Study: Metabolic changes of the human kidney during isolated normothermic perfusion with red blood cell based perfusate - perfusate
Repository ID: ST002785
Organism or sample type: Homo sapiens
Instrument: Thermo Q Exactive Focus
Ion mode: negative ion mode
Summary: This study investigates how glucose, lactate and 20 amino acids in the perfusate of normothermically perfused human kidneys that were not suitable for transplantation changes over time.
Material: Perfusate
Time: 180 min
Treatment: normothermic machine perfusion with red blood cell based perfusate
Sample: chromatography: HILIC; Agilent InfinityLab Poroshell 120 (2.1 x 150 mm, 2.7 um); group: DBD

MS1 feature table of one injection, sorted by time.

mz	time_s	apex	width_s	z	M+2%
300.979	17	1.3e5	1	-	-
183.004	17	1.2e5	2	-	-
158.912	17	1.2e5	2	-	-
94.004	17	1.1e5	2	-	-
292.953	17	1.0e5	2	-	-
125.929	17	9.9e4	1	-	-
339.904	17	9.9e4	1	-	-
167.009	17	9.2e4	1	-	-
223.872	17	9.1e4	5	-	-
83.025	17	6.7e4	3	-	-
99.925	17	6.3e4	2	-	-
346.992	17	6.3e4	1	-	-
225.928	17	5.9e4	3	-	-
126.031	17	5.2e4	2	-	-
153.992	17	4.5e4	3	-	-
103.015	17	4.1e4	1	-	-
202.906	17	3.8e4	4	-	-
220.178	17	3.4e4	3	-	-
264.944	17	3.4e4	12	-	-
315.893	17	3.4e4	12	-	-
221.067	17	3.2e4	4	-	-
218.056	17	3.1e4	1	-	-
215.859	17	3.1e4	3	-	-
106.918	17	2.9e4	2	-	-
126.017	17	2.8e4	9	-	-
234.819	18	1.7e5	2	-	-
257.939	18	1.4e5	7	-	-
292.836	18	8.7e4	2	-	-
247.892	18	8.4e4	2	-	-
284.958	18	7.4e4	2	-	-
88.004	18	6.8e4	4	-	-
394.867	18	6.7e4	12	1	-
448.999	18	6.7e4	2	-	-
111.000	18	5.6e4	3	-	-
281.983	18	5.2e4	2	-	-
90.010	18	3.8e4	3	-	-
488.991	18	3.1e4	6	-	-
166.914	18	2.3e5	2	-	-
209.933	18	1.5e5	3	-	-
434.051	18	9.8e4	4	-	-
247.989	18	6.7e4	4	-	-
177.908	18	6.7e4	2	-	-
138.890	18	3.6e4	5	-	-
279.960	18	3.2e4	5	-	-
289.087	19	2.1e5	2	-	-
243.066	19	2.1e5	2	-	-
227.071	19	2.0e5	2	-	-
149.061	19	1.6e5	2	-	-
397.108	19	1.6e5	2	-	-
381.113	19	1.6e5	2	-	-
357.937	19	1.3e5	50	-	-
149.024	19	1.2e5	2	-	-
136.040	19	1.1e5	2	-	-
460.103	19	9.4e4	2	-	-
165.055	19	9.3e4	2	-	-
181.014	19	9.2e4	2	-	-
177.055	19	8.5e4	2	-	-
199.076	19	8.4e4	2	-	-
85.029	19	7.5e4	6	-	-
112.040	19	7.3e4	2	-	-
179.035	19	7.1e4	2	-	-
150.056	19	7.1e4	2	-	-
183.898	19	6.9e4	2	-	-
152.035	19	6.8e4	19	-	-
96.986	19	6.4e4	3	-	-
161.061	19	6.2e4	2	-	-
201.056	19	6.1e4	1	-	-
126.056	19	5.8e4	2	-	-
179.071	19	5.8e4	1	-	-
211.076	19	5.5e4	1	-	-
108.045	19	5.4e4	1	-	-
178.051	19	5.4e4	1	-	-
164.071	19	5.4e4	2	-	-
193.050	19	5.0e4	2	-	-
108.022	19	4.9e4	3	-	-
145.050	19	4.9e4	13	-	-
132.045	19	4.9e4	2	-	-
98.025	19	4.8e4	2	-	-
209.129	19	4.8e4	65	-	-
177.092	19	4.3e4	2	-	-
215.074	19	4.3e4	19	-	-
109.029	19	4.3e4	3	-	-
144.045	19	4.1e4	3	-	-
124.040	19	4.1e4	2	-	-
127.076	19	4.1e4	3	-	-
142.051	19	4.0e4	2	-	-
155.071	19	4.0e4	2	-	-
193.087	19	4.0e4	3	-	-
141.092	19	3.9e4	3	-	-
148.040	19	3.9e4	1	-	-
195.029	19	3.8e4	2	-	-
185.896	19	3.8e4	2	-	-
425.103	19	3.6e4	2	-	-
99.045	19	3.3e4	2	-	-
239.060	19	3.3e4	3	-	-
167.035	19	3.2e4	2	-	-
127.040	19	3.2e4	4	-	-
171.066	19	3.2e4	3	-	-
180.066	19	3.1e4	2	-	-
95.025	19	2.8e4	3	-	-
231.943	19	8.6e4	3	-	-
122.025	19	3.9e4	4	-	-
159.066	19	2.9e4	4	-	-
111.008	20	3.0e4	13	-	-
356.941	20	3.0e4	13	-	-
112.001	21	3.6e4	18	-	-
87.045	22	2.0e5	48	-	-
196.853	22	5.9e4	53	-	-
194.855	22	5.8e4	59	-	-
151.043	22	3.8e4	46	-	-
143.915	23	4.3e4	54	-	-
192.911	24	1.4e5	50	-	-
196.903	25	9.8e4	47	-	-
125.900	26	4.4e4	11	-	-
160.061	28	2.9e4	71	-	-
83.033	29	9.4e4	75	-	-
276.931	32	4.5e4	67	-	-
125.900	38	3.5e4	4	-	-
125.900	40	3.8e4	3	-	-
125.900	42	4.2e4	22	-	-
125.900	45	3.5e4	3	-	-
371.055	47	6.1e4	57	-	-
158.956	54	8.2e4	75	-	-
217.878	55	5.0e4	56	-	-
134.865	59	2.2e5	51	-	-
433.140	62	4.1e4	4	1	-
147.004	62	3.9e4	67	-	-
210.088	63	1.5e5	74	-	-
200.020	63	3.9e4	4	-	-
160.954	64	7.6e4	75	-	-
134.080	64	3.7e4	71	-	-
178.963	64	3.2e4	64	-	-
136.863	65	6.9e4	52	-	-
125.900	65	3.0e4	2	-	-
156.912	65	3.1e4	63	-	-
321.210	65	3.0e4	4	-	-
293.179	66	2.3e5	4	1	-
337.205	66	4.3e4	4	-	-
315.974	66	4.8e4	4	-	-
309.173	67	2.5e5	4	1	-
273.080	67	8.2e4	3	-	-
279.163	67	3.4e4	5	-	-
222.077	67	2.8e4	3	-	-
119.061	67	7.4e4	77	-	-
213.022	67	5.1e4	4	-	-
381.231	67	3.0e4	3	-	-
208.926	68	2.9e4	4	-	-
353.199	68	1.1e5	3	1	-
188.986	68	8.5e4	4	-	-
206.929	68	4.9e4	4	-	-
140.986	68	5.8e4	71	-	-
183.004	68	4.3e4	4	-	-
125.900	68	3.4e4	7	-	-
96.986	69	7.9e4	53	-	-
230.012	69	7.8e4	3	-	-
271.984	69	5.6e4	4	-	-
397.226	69	5.4e4	3	-	-
182.009	70	8.9e4	4	-	-
250.144	70	8.5e4	21	1	-
192.077	70	4.4e4	71	-	-
200.020	70	3.2e4	3	-	-
367.158	70	1.6e5	3	1	-
152.939	70	2.8e4	64	-	-
289.075	72	6.3e4	4	-	-
178.880	72	1.3e5	3	-	-
179.918	72	9.8e4	4	-	-
146.908	72	9.1e4	4	-	-
180.879	72	6.6e4	2	-	-
148.906	72	3.7e4	4	-	-
369.174	73	1.2e5	6	1	-
181.917	73	4.3e4	4	-	-
695.310	74	1.5e5	18	1	10
238.077	75	2.2e5	5	2	-
241.144	75	6.1e4	3	-	-
91.022	75	1.2e5	2	-	-
341.179	76	2.9e4	2	-	-
194.939	76	2.8e4	63	-	-
215.138	77	4.6e4	73	-	-
233.154	77	1.6e5	19	-	-
357.068	77	1.1e5	7	1	-
526.090	77	5.2e4	5	-	-
388.155	77	4.9e4	4	-	-
171.831	77	4.6e4	68	-	-
463.095	77	4.4e4	5	-	-
451.093	77	3.4e4	11	-	-
367.212	77	1.4e5	5	1	-
101.981	77	8.3e4	73	-	-
267.054	77	8.3e4	17	-	-
359.083	77	8.1e4	5	-	-
373.099	77	7.7e4	5	-	-
376.073	77	7.5e4	5	-	-
317.071	77	5.0e4	6	-	-
746.164	77	3.7e4	10	-	-
130.957	77	3.5e4	66	-	-
265.181	77	3.2e4	14	-	-
207.945	77	3.1e4	25	-	-
116.010	78	5.3e4	73	-	-
137.035	79	3.2e4	72	-	-
283.085	79	3.1e4	8	-	-
359.047	79	2.4e5	5	1	14
163.113	79	1.4e5	3	-	-
452.072	79	1.1e5	5	1	-
237.150	79	3.0e4	3	-	-
382.332	80	9.4e4	11	-	-
161.097	80	5.9e4	3	-	-
223.133	80	4.7e4	15	-	-
302.055	80	3.3e4	5	-	-
275.036	80	3.1e4	4	-	-
301.077	80	4.7e4	4	-	-
602.088	80	3.8e4	5	-	-
105.019	80	2.8e4	8	-	-
389.290	80	2.1e5	11	1	-
259.028	80	1.9e5	15	-	-
212.002	80	1.4e5	4	-	-
285.065	80	1.2e5	5	-	-
143.008	80	6.6e4	12	-	-
300.079	80	5.2e4	5	-	-
179.071	80	4.2e4	13	-	-
271.985	80	2.9e4	10	-	-
141.011	81	2.1e5	11	-	-
140.009	81	2.9e4	72	-	-
255.054	81	4.8e4	5	-	-
378.053	81	8.2e4	5	-	-
270.088	81	7.0e4	76	-	-
528.070	81	5.8e4	10	-	-
407.033	81	3.3e4	12	-	-
412.343	81	2.8e4	4	-	-
232.000	82	2.0e5	16	-	-
243.009	82	1.6e5	5	-	-
213.124	82	7.5e4	5	-	-
213.023	83	3.1e4	12	-	-
273.080	83	3.1e4	9	-	-
181.917	83	2.9e4	9	-	-
153.103	83	1.4e5	10	-	-
225.069	83	1.2e5	3	2	-
232.992	83	1.0e5	16	-	-
169.050	83	1.1e5	10	-	-
137.072	83	6.6e4	76	-	-
161.935	83	5.3e4	19	-	-
333.131	83	4.5e4	72	-	-
163.061	83	3.6e4	12	-	-
176.983	84	1.2e5	88	-	-
193.087	84	1.0e5	4	-	-
447.082	84	6.7e4	16	-	-
369.174	84	6.1e4	9	-	-
415.146	84	5.5e4	9	-	-
455.051	84	4.3e4	6	-	-
432.087	84	1.2e5	16	-	-
445.139	84	6.9e4	12	-	-
399.322	84	6.7e4	13	-	-
598.129	84	5.6e4	8	-	-
226.061	85	2.1e5	7	1	-
331.264	85	1.2e5	6	1	-
417.322	85	1.1e5	12	1	-
253.075	85	4.7e4	16	-	-
372.303	85	4.0e4	10	-	-
211.046	85	1.4e5	6	-	-
450.092	85	1.1e5	7	-	-
394.332	85	1.1e5	13	-	-
328.236	85	7.5e4	5	-	-
175.124	85	7.0e4	75	-	-
433.084	85	6.6e4	16	-	-
424.379	85	5.6e4	12	-	-
223.082	85	3.6e4	15	-	-
329.248	85	1.0e5	6	-	-
371.120	85	9.5e4	16	-	-
299.201	85	3.0e4	2	-	-
305.248	86	2.4e5	5	-	-
372.065	86	1.9e5	16	-	-
524.111	86	6.7e4	14	1	-
166.993	86	4.4e4	11	-	-
121.944	86	4.3e4	13	-	-
232.059	86	3.9e4	5	-	-
602.088	86	3.5e4	5	-	-
161.097	86	3.2e4	2	-	-
221.104	86	2.2e5	75	-	-
446.085	86	1.0e5	17	-	-
96.986	86	8.0e4	20	-	-
235.120	86	6.7e4	73	-	-
433.066	86	5.6e4	8	-	-
381.373	86	4.8e4	4	-	-
344.036	86	3.5e4	67	-	-
111.000	86	2.8e4	23	-	-
146.025	87	8.2e4	77	-	-
357.104	87	3.6e4	14	-	-
376.024	87	3.3e4	4	-	-
148.970	87	2.9e4	5	-	-
74.990	87	3.3e4	12	-	-
224.104	87	2.9e4	72	-	-
164.091	87	7.3e4	9	-	-
344.244	87	5.0e4	3	-	-
213.964	87	3.7e4	13	-	-
447.117	87	3.0e4	5	-	-
212.002	88	1.8e5	5	-	-
301.217	88	1.0e5	4	-	-
118.005	88	3.9e4	26	-	-
246.075	88	1.3e5	3	-	-
119.947	88	1.0e5	71	-	-
167.836	88	9.8e4	70	-	-
230.013	88	8.9e4	9	-	-
363.251	88	7.9e4	4	-	-
397.367	88	5.5e4	3	-	-
339.326	88	3.7e4	5	-	-
521.315	88	3.5e4	2	-	-
439.379	88	3.4e4	3	-	-
203.002	88	2.9e4	9	-	-
316.057	88	7.0e4	12	-	-
185.996	88	5.8e4	5	-	-
306.251	88	5.5e4	5	-	-
307.264	89	1.9e5	5	-	-
240.064	89	1.8e5	2	-	-
242.038	89	1.1e5	6	-	-
295.264	89	8.7e4	4	-	-
355.158	89	7.8e4	2	-	-
565.520	89	7.8e4	3	-	-
411.384	89	6.0e4	6	-	-
74.033	89	5.6e4	82	-	-
243.053	89	5.0e4	5	-	-
330.918	89	4.9e4	13	-	-
383.188	89	4.5e4	2	-	-
126.905	89	2.5e5	22	-	-
387.097	89	2.1e5	9	1	35
341.269	89	2.0e5	5	1	54
267.232	89	1.9e5	3	-	-
329.269	89	1.8e5	4	-	-
421.281	89	1.7e5	2	-	-
337.236	89	1.6e5	3	-	-
309.173	89	1.4e5	13	-	-
454.051	89	1.3e5	8	-	-
301.060	89	1.3e5	6	-	-
537.488	89	1.3e5	1	-	-
449.312	89	1.2e5	2	-	-
239.024	89	1.2e5	15	-	-
373.062	89	1.2e5	16	-	-
138.019	89	1.1e5	23	-	-
539.504	89	1.1e5	2	-	-
357.013	89	1.1e5	6	-	-
243.036	89	1.1e5	9	-	-
365.267	89	1.0e5	5	-	-
297.279	89	8.9e4	4	-	-
377.003	89	8.3e4	3	-	-
521.082	89	8.3e4	9	-	-
319.152	89	7.7e4	40	-	-
567.535	89	7.5e4	2	-	-
375.220	89	7.4e4	3	-	-
447.295	89	7.2e4	4	-	-
431.032	89	7.0e4	9	-	-
272.187	89	6.7e4	6	-	-
320.029	89	6.4e4	2	-	-
507.030	89	6.2e4	4	-	-
317.000	89	6.1e4	6	-	-
321.202	89	5.7e4	3	-	-
592.566	89	5.6e4	2	-	-
563.503	89	5.6e4	2	-	-
672.147	89	5.3e4	10	-	-
207.139	89	5.1e4	16	-	-
150.002	89	4.2e4	9	-	-
226.024	89	4.1e4	6	-	-
287.044	89	3.9e4	4	-	-
191.107	89	3.8e4	72	-	-
301.022	89	2.6e5	4	-	-
317.054	89	2.4e5	3	3	-
301.005	89	2.3e5	4	-	-
389.076	89	2.2e5	8	1	25
178.880	89	1.7e5	8	-	-
216.880	89	1.2e5	14	-	-
511.473	89	1.1e5	2	-	-
181.035	89	1.1e5	6	-	-
169.834	89	1.0e5	70	-	-
188.986	89	9.6e4	6	-	-
433.012	89	9.6e4	4	-	-
211.134	89	9.4e4	8	-	-
304.212	89	8.8e4	3	-	-
536.626	89	7.8e4	1	-	-
197.030	89	7.7e4	5	-	-
194.093	89	7.3e4	74	-	-
125.061	89	7.3e4	12	-	-
495.299	89	6.9e4	2	-	-
449.043	89	6.3e4	6	-	-
131.061	89	6.2e4	74	-	-
439.999	89	5.9e4	2	-	-
302.005	89	4.8e4	4	-	-
209.067	89	4.1e4	8	-	-
234.158	89	3.5e4	11	-	-
420.418	90	1.9e5	2	-	-
349.352	90	1.2e5	2	-	-
377.069	90	8.2e4	1	-	-
208.106	90	7.3e4	7	-	-
180.878	90	7.1e4	8	-	-
317.036	90	7.0e4	2	-	-
239.202	90	6.9e4	1	-	-
285.028	90	5.5e4	10	-	-
151.006	90	5.0e4	8	-	-
117.919	90	4.9e4	11	-	-
238.343	90	2.4e5	2	-	-
508.743	90	1.7e5	2	-	-
302.984	90	1.6e5	3	-	-
375.024	90	1.5e5	6	-	-
538.642	90	1.4e5	2	-	-
312.379	90	9.2e4	1	-	-
